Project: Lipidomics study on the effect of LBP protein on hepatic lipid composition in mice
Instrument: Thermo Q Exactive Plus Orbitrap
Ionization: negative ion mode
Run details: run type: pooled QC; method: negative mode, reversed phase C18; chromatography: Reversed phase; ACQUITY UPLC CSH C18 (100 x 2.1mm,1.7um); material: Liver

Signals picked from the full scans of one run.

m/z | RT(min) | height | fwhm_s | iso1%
565.517 | 11.51 | 1.5e5 | 16 | 47
737.389 | 11.51 | 8.7e4 | 6 | -
402.882 | 11.51 | 8.5e4 | 12 | -
1211.743 | 11.53 | 5.9e5 | 8 | 72
844.543 | 11.53 | 3.7e5 | 7 | 54
236.104 | 11.53 | 2.3e5 | 14 | -
735.574 | 11.53 | 1.7e5 | 6 | 45
988.577 | 11.53 | 1.7e5 | 8 | 49
387.112 | 11.53 | 1.6e5 | 84 | -
642.565 | 11.53 | 1.3e5 | 8 | -
1004.550 | 11.53 | 1.2e5 | 12 | -
898.575 | 11.53 | 9.6e4 | 54 | -
740.519 | 11.53 | 9.0e4 | 19 | -
341.107 | 11.53 | 8.0e4 | 36 | -
994.593 | 11.56 | 7.2e5 | 8 | 43
848.589 | 11.56 | 5.9e5 | 8 | 51
637.558 | 11.56 | 4.8e5 | 7 | -
786.523 | 11.56 | 4.5e5 | 8 | 56
214.655 | 11.56 | 2.6e5 | 8 | -
208.063 | 11.56 | 2.4e5 | 10 | -
916.576 | 11.56 | 1.5e5 | 8 | -
214.905 | 11.56 | 1.4e5 | 6 | -
798.595 | 11.56 | 1.4e5 | 8 | -
221.153 | 11.56 | 1.3e5 | 19 | -
854.509 | 11.56 | 1.2e5 | 6 | -
214.661 | 11.56 | 1.2e5 | 7 | -
1063.587 | 11.56 | 1.2e5 | 7 | -
910.581 | 11.56 | 1.2e5 | 6 | -
1672.237 | 11.56 | 1.1e5 | 6 | -
654.565 | 11.56 | 1.1e5 | 7 | -
940.528 | 11.56 | 1.1e5 | 8 | -
875.610 | 11.56 | 1.0e5 | 8 | -
699.474 | 11.56 | 9.9e4 | 10 | -
942.580 | 11.56 | 9.6e4 | 8 | -
309.169 | 11.56 | 8.2e4 | 27 | -
1056.563 | 11.56 | 8.0e4 | 11 | -
972.598 | 11.56 | 7.8e4 | 8 | -
663.517 | 11.58 | 6.4e5 | 7 | 44
564.533 | 11.58 | 6.1e5 | 7 | -
653.488 | 11.58 | 5.8e5 | 5 | 49
